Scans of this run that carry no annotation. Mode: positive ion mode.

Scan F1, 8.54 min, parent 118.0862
large	118.086
small	100.023

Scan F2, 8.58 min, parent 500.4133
large	500.410, 259.098
small	482.288, 444.417, 443.297, 441.377, 389.019, 365.093, 349.291, 343.290, 325.293, 314.100, 287.120, 281.230, 243.205, 243.102, 219.098, 201.167, 199.108, 198.072, 189.049, 175.044, 162.995, 161.130, 156.874, 147.113, 135.119, 123.113

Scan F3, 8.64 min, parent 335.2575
large	327.921, 318.258, 306.181, 280.093, 279.214, 279.178, 273.183, 265.195, 255.127, 229.084, 213.132, 207.075, 202.089, 198.123, 191.035, 187.132, 184.213, 171.115, 168.095, 163.150, 160.971, 159.030, 150.070, 145.100, 137.134, 133.087, 124.117, 112.046

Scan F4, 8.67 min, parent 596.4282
large	596.430, 537.391
small	538.397, 495.343, 494.330, 493.329, 417.315, 377.274, 361.249, 337.108, 335.274, 319.239, 313.144, 299.195, 288.088, 281.187, 273.066, 265.201, 258.075, 241.159, 233.119, 227.148, 215.145, 199.144, 196.114, 181.088, 173.134, 83.049

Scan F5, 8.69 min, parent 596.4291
large	596.425, 537.393
small	592.328, 573.318, 538.400, 494.332, 493.332, 435.328, 417.309, 357.121, 337.108, 319.241, 313.139, 288.087, 286.071, 284.167, 282.181, 263.180, 245.081, 227.179, 209.130, 203.176, 203.034, 196.112, 183.215, 181.091, 121.103, 83.047

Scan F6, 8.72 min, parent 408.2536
large	408.253, 246.112
small	387.203, 387.118, 384.172, 369.286, 361.193, 353.187, 349.143, 339.130, 337.211, 333.150, 247.115, 231.116, 230.116, 228.099, 200.105, 189.080, 188.078, 187.073, 183.104, 180.064, 173.092, 152.068, 150.140, 147.065, 140.972, 121.028

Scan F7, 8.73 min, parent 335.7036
large	325.250, 324.115, 317.726, 316.884, 315.192, 315.108, 314.689, 305.890, 305.192, 293.676, 288.210, 285.156, 280.142, 264.158, 264.128, 259.065, 241.079, 233.136, 233.070, 229.088, 222.047, 220.045, 178.896, 177.049, 175.010, 149.056, 137.125, 116.001

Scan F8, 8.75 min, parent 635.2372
large	595.398, 340.119
small	615.467, 596.403, 595.241, 574.307, 573.300, 516.336, 510.226, 493.326, 442.501, 377.264, 342.145, 342.118, 341.121, 339.110, 338.104, 335.837, 324.085, 322.107, 321.141, 310.066, 210.910, 191.085, 188.945, 156.088, 143.085, 95.086

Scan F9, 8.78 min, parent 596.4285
large	596.429, 573.305, 537.393
small	591.333, 579.248, 574.308, 545.313, 538.398, 501.260, 494.330, 493.326, 417.313, 338.104, 337.103, 335.271, 313.147, 266.153, 241.156, 233.158, 227.143, 215.143, 213.168, 201.171, 196.116, 187.153, 181.091, 173.132, 119.084

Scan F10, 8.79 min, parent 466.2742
large	466.272, 251.162, 250.159, 235.135, 234.128, 220.113
small	448.259, 410.297, 410.225, 340.295, 339.290, 317.206, 316.204, 260.144, 252.172, 251.099, 248.145, 246.127, 245.122, 236.135, 233.097, 229.088, 223.140, 221.123, 208.111, 206.096, 195.105, 157.088

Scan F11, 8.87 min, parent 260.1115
large	258.116, 249.111, 248.831, 248.793, 248.086, 245.077, 243.060, 237.100, 231.060, 230.054, 229.050, 228.093, 227.073, 220.087, 217.050, 215.034, 209.064, 205.046, 201.055, 198.059, 184.054, 181.069, 173.057
small	244.087, 221.092, 203.029, 162.029, 143.085

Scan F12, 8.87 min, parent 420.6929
large	418.195, 409.686, 409.185
small	420.697, 419.165, 418.689, 418.137, 411.189, 410.185, 410.147, 409.423, 404.191, 400.687, 400.179, 394.098, 388.867, 367.195, 345.074, 337.193, 331.223, 308.098, 277.108, 223.944, 204.074, 190.065, 185.059, 183.041, 149.948

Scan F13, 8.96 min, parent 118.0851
large	118.084
small	116.027, 94.945, 76.931

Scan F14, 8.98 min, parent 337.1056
large	337.105, 316.716
small	330.928, 325.102, 322.104, 317.182, 316.155, 315.929, 314.942, 312.036, 308.913, 303.189, 303.047, 297.090, 296.192, 294.070, 281.081, 253.122, 224.051, 221.015, 215.076, 213.090, 200.060, 191.087, 182.101, 168.016, 153.010, 149.109

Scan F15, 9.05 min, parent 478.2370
large	478.237, 251.161, 250.159, 235.135
small	422.177, 319.136, 317.209, 316.207, 248.142, 239.070, 236.139, 234.128, 221.116, 220.112, 213.053, 195.102, 194.099

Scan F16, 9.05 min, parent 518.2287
large	518.229
small	516.364, 507.530, 504.820, 495.178, 467.207, 463.826, 463.223, 462.774, 462.173, 445.861, 422.830, 421.132, 403.069, 401.843, 396.786, 371.374, 342.072, 340.105, 331.051, 328.672, 309.080, 259.096, 253.265, 250.158, 177.016, 164.160, 125.092

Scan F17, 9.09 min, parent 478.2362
large	478.237, 269.081, 251.161, 251.069, 250.159, 234.124, 220.107
small	420.163, 415.103, 413.274, 391.977, 387.081, 361.876, 340.905, 317.147, 316.202, 288.176, 285.050, 252.069, 235.130, 234.098, 229.080, 221.111, 215.073, 180.086, 168.857, 168.078, 111.080

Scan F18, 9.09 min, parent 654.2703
large	654.270, 338.104, 310.107
small	652.296, 571.214, 570.215, 570.171, 553.218, 552.194, 552.159, 530.766, 519.261, 477.821, 399.297, 352.378, 340.123, 339.107, 326.102, 311.115, 293.063, 286.074, 283.113, 280.084, 268.094, 254.080, 195.096, 184.090, 183.080

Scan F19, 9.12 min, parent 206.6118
large	204.110, 195.104, 95.084
small	205.112, 193.119, 186.096, 185.972, 185.895, 182.113, 181.106, 174.099, 174.047, 172.104, 163.085, 155.089, 155.075, 153.086, 147.072, 146.995, 145.097, 143.996, 124.996, 119.086, 110.973, 93.069, 91.054, 89.897, 84.958

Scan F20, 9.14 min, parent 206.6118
large	204.109, 195.105
small	205.101, 203.070, 202.054, 201.170, 197.880, 197.095, 186.104, 181.104, 177.091, 169.109, 165.093, 165.005, 163.093, 149.134, 149.067, 147.120, 146.996, 140.817, 135.115, 131.070, 126.975, 125.987, 110.976, 102.973, 95.084, 93.068

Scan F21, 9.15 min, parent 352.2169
large	352.217, 204.110, 195.105
small	350.268, 349.062, 333.245, 324.190, 319.198, 315.234, 267.094, 207.119, 186.104, 185.091, 181.103, 174.102, 172.103, 169.108, 164.103, 159.116, 149.090, 146.996, 137.133, 135.112, 133.098, 128.984, 110.980, 93.067, 81.066

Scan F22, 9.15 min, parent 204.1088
large	204.110, 195.102, 186.094, 181.107, 179.024, 164.108, 143.000, 121.104
small	190.089, 189.006, 173.113, 165.001, 157.095, 151.007, 146.995, 142.043, 140.084, 134.974, 129.072, 123.120, 110.975, 109.092, 107.074, 102.970, 100.977, 95.078, 95.055, 82.979

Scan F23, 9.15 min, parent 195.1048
large	195.105, 193.070, 190.117, 186.104, 184.059, 181.112, 179.046, 175.045, 173.096, 172.100, 170.040, 170.011, 164.997, 164.102, 154.974, 147.093, 146.995, 146.086, 145.055, 144.076, 135.040, 123.115, 121.080, 118.028, 108.087, 93.064, 81.069, 79.051

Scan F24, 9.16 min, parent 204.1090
large	204.109, 195.106, 167.035, 149.014, 147.118
small	199.074, 195.017, 191.069, 186.948, 181.113, 179.046, 172.105, 169.119, 168.103, 160.031, 155.079, 154.098, 149.083, 143.002, 139.056, 136.118, 133.075, 127.004, 116.968, 95.087, 95.075, 93.066, 81.069

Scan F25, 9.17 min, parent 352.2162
large	352.215, 204.109, 195.102
small	350.144, 333.237, 331.299, 329.186, 322.146, 319.193, 315.243, 314.160, 312.922, 251.115, 240.147, 213.114, 191.046, 186.097, 182.109, 181.105, 181.079, 164.105, 149.014, 131.082, 121.102, 105.069, 93.071, 81.068, 79.054

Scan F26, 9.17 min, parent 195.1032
large	195.100, 193.055, 187.076, 186.112, 184.025, 183.101, 181.109, 180.085, 179.049, 177.223, 174.972, 173.051, 171.009, 170.041, 168.099, 163.013, 162.059, 161.209, 161.036, 155.087, 152.033, 142.086, 133.043, 128.988, 124.085, 121.040, 110.976, 93.068

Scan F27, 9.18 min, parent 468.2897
large	468.289, 413.222, 412.221, 253.176, 252.173, 197.115, 196.110, 184.112, 181.090
small	409.250, 408.245, 404.953, 394.214, 356.886, 339.291, 338.148, 322.339, 321.077, 250.157, 248.145, 241.125, 238.871, 235.132, 230.104, 201.093, 195.092, 182.095, 170.103

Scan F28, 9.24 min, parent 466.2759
large	466.278, 250.161, 234.125
small	427.977, 408.250, 395.183, 394.185, 380.164, 366.193, 344.171, 342.152, 340.252, 320.881, 313.146, 253.179, 252.168, 251.162, 241.116, 235.143, 221.196, 221.118, 220.111, 201.056, 196.113, 195.101, 182.095, 173.098, 168.086

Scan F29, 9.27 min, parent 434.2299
large	434.228, 366.169, 242.114, 174.053, 146.060, 132.046
small	419.002, 417.278, 409.031, 405.130, 391.078, 389.130, 378.248, 370.795, 367.175, 366.124, 359.991, 351.131, 342.133, 333.140, 329.200, 265.884, 238.067, 187.053, 186.057, 173.081, 163.040, 146.020

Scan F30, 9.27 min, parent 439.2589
large	350.128, 341.122, 332.117
small	428.043, 405.115, 403.183, 397.104, 393.836, 387.109, 375.656, 375.158, 369.106, 363.065, 353.116, 351.126, 342.130, 340.832, 336.311, 333.123, 332.821, 332.343, 323.338, 314.141, 313.144, 271.094, 269.115, 257.081, 195.103

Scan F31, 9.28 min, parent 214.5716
large	212.069, 203.065, 184.043, 182.050
small	212.216, 211.050, 210.063, 202.048, 195.911, 194.059, 193.050, 188.039, 185.229, 185.058, 184.131, 183.047, 179.043, 175.032, 171.024, 166.080, 156.048, 147.027, 146.010, 142.983, 142.027, 133.021, 115.055, 102.967

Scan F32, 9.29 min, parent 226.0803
large	224.081, 221.069, 215.070, 214.142, 214.066, 213.055, 212.068, 206.239, 204.118, 203.067, 196.044, 194.057, 187.080, 186.956, 175.037, 170.040, 158.072, 143.956, 117.072
small	217.062, 202.046, 194.132, 193.071, 189.056, 183.077, 180.091, 155.056, 116.968

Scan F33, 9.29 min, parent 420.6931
large	350.126, 341.123, 332.118
small	419.162, 405.128, 387.110, 375.152, 366.145, 353.131, 351.128, 343.124, 342.123, 341.349, 341.307, 333.121, 326.096, 313.145

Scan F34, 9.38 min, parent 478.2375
large	478.235, 252.173, 251.163, 250.159
small	424.188, 422.177, 408.157, 406.141, 353.303, 317.211, 316.208, 288.175, 286.164, 260.148, 253.176, 251.065, 235.131, 234.128, 221.117, 220.113, 213.052, 196.111, 195.105, 183.107, 182.099, 181.088, 175.040, 101.069

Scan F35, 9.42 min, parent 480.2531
large	480.253, 424.195, 253.177, 252.174, 196.111
small	478.243, 425.196, 368.140, 356.128, 353.303, 342.112, 318.224, 254.181, 253.144, 251.160, 250.159, 239.070, 213.049, 197.120, 195.101, 194.093, 184.109, 183.103, 182.096, 181.088, 180.082, 168.084, 101.070

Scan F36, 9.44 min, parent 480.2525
large	480.255, 424.189, 353.304, 252.175, 251.065, 250.161, 196.109, 181.089
small	478.241, 477.791, 425.204, 410.864, 393.926, 354.309, 337.093, 321.055, 317.926, 309.986, 303.201, 262.165, 260.148, 253.179, 231.099, 220.106, 207.104, 184.111, 182.101, 119.050

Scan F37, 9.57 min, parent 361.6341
large	355.211, 349.101, 342.141, 337.205, 319.190, 259.010
small	360.111, 359.938, 359.215, 354.794, 321.074, 320.900, 319.046, 318.887, 311.116, 297.082, 285.166, 266.995, 245.943, 245.137, 245.084, 237.098, 229.090, 203.065, 175.063, 166.013, 84.965, 81.069

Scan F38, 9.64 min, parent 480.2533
large	480.248, 424.191, 353.308, 312.127, 311.128, 269.078, 267.160, 252.174, 252.068, 251.068, 250.158, 169.122
small	478.354, 478.229, 454.915, 454.153, 437.161, 427.167, 425.200, 354.301, 318.222, 259.096, 251.166, 229.084, 213.053, 198.127, 184.109, 183.038

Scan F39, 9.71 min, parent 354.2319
large	354.233
small	349.196, 339.220, 335.261, 331.060, 317.244, 312.682, 307.261, 297.143, 289.250, 243.026, 214.124, 211.060, 206.122, 205.118, 196.111, 191.119, 187.112, 183.122, 182.112, 174.115, 147.086, 145.105, 121.098, 119.087, 113.077, 110.974, 81.072

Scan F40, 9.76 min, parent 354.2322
large	354.236, 229.086, 196.106
small	352.285, 352.250, 352.193, 345.167, 331.669, 326.228, 322.859, 321.686, 321.215, 318.003, 316.859, 286.139, 283.962, 217.005, 210.085, 201.144, 197.011, 191.126, 183.094, 182.095, 180.966, 131.062, 124.984, 97.098, 79.052

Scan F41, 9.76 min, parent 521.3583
large	510.006, 497.729, 457.412, 437.844, 355.741, 354.733, 354.227, 341.023, 338.874, 267.160, 266.144, 218.989, 211.075
small	518.335, 500.688, 423.146, 419.113, 390.878, 357.663, 341.077, 301.910, 294.010, 267.115, 252.185, 233.111, 182.095, 150.097, 111.081

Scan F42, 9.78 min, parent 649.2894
large	649.291, 420.145, 340.119, 338.101, 266.155
small	603.234, 421.155, 390.097, 364.114, 352.078, 341.121, 339.106, 325.095, 324.084, 323.079, 322.108, 310.181, 310.072, 308.059, 284.054, 283.048, 280.170, 265.144, 264.135, 242.041, 233.076, 196.110, 181.086

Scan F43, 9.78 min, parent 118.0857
large	118.086
small	85.944

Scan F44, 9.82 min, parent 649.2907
large	649.296, 340.119, 338.101, 310.107
small	646.219, 605.250, 527.096, 420.146, 408.145, 406.122, 405.116, 390.098, 341.117, 339.106, 324.086, 311.109, 310.061, 296.051, 284.048, 280.167, 268.071, 264.137, 254.122, 249.124, 196.109, 181.087, 124.957, 96.079

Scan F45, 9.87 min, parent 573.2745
large	251.161, 250.159
small	573.273, 519.865, 518.860, 396.245, 382.216, 324.119, 308.093, 294.073, 286.068, 252.171, 235.136, 234.130, 220.110, 163.140

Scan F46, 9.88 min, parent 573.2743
large	251.165, 250.159
small	573.274, 519.872, 519.370, 518.865, 462.330, 445.325, 345.238, 325.125, 324.221, 324.125, 316.202, 308.090, 236.136, 235.136, 234.128, 227.177, 220.113, 195.103, 183.152, 86.097

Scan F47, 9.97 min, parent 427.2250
large	427.222, 313.143
small	418.006, 405.446, 399.697, 390.362, 390.269, 390.051, 382.174, 381.214, 381.168, 378.322, 371.891, 364.883, 342.243, 314.142, 310.116, 306.201, 289.178, 265.082, 250.141, 250.012, 203.029, 202.952, 183.078, 121.105, 105.068, 93.029

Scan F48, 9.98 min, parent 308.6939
large	306.699, 306.174, 297.695, 297.187, 295.180, 294.686, 286.178, 261.940, 247.150, 238.919, 238.151, 217.078, 212.065, 199.061, 133.110
small	298.199, 278.902, 265.161, 210.923, 202.898, 178.201, 165.132, 162.008, 161.142, 139.989, 135.013, 132.050, 128.063

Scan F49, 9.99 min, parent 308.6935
large	298.188, 297.186, 294.683, 286.179, 261.927, 247.154, 239.215, 139.019
small	298.689, 297.682, 296.135, 295.181, 294.972, 287.721, 274.161, 260.154, 257.047, 233.114, 231.094, 230.925, 213.055, 197.051, 162.070, 151.061, 121.094, 97.981, 90.976, 84.961

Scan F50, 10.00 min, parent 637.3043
large	637.307, 582.252, 581.240, 525.184, 393.081, 381.205, 337.022, 254.118
small	635.208, 526.186, 491.081, 488.253, 487.804, 469.136, 396.265, 394.881, 379.262, 353.214, 313.143, 304.833, 266.160, 256.190, 227.050, 218.999, 176.026, 166.050, 159.089, 147.115

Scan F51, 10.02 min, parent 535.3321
large	252.175, 250.158, 196.113, 181.087
small	533.312, 533.265, 532.307, 477.340, 476.234, 474.255, 447.282, 445.257, 444.251, 388.187, 387.188, 260.119, 253.176, 251.164, 250.089, 244.068, 235.135, 234.122, 232.115, 220.108, 183.099, 182.087, 180.079, 168.083

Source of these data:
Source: Citrus sinensis
MS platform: maXis 4G
Preparation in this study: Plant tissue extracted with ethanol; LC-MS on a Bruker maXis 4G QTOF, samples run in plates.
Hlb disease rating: 4
Genotype: rootstock: Swingle
Material: Roots
Strain: Valencia
Health: Sick
Project: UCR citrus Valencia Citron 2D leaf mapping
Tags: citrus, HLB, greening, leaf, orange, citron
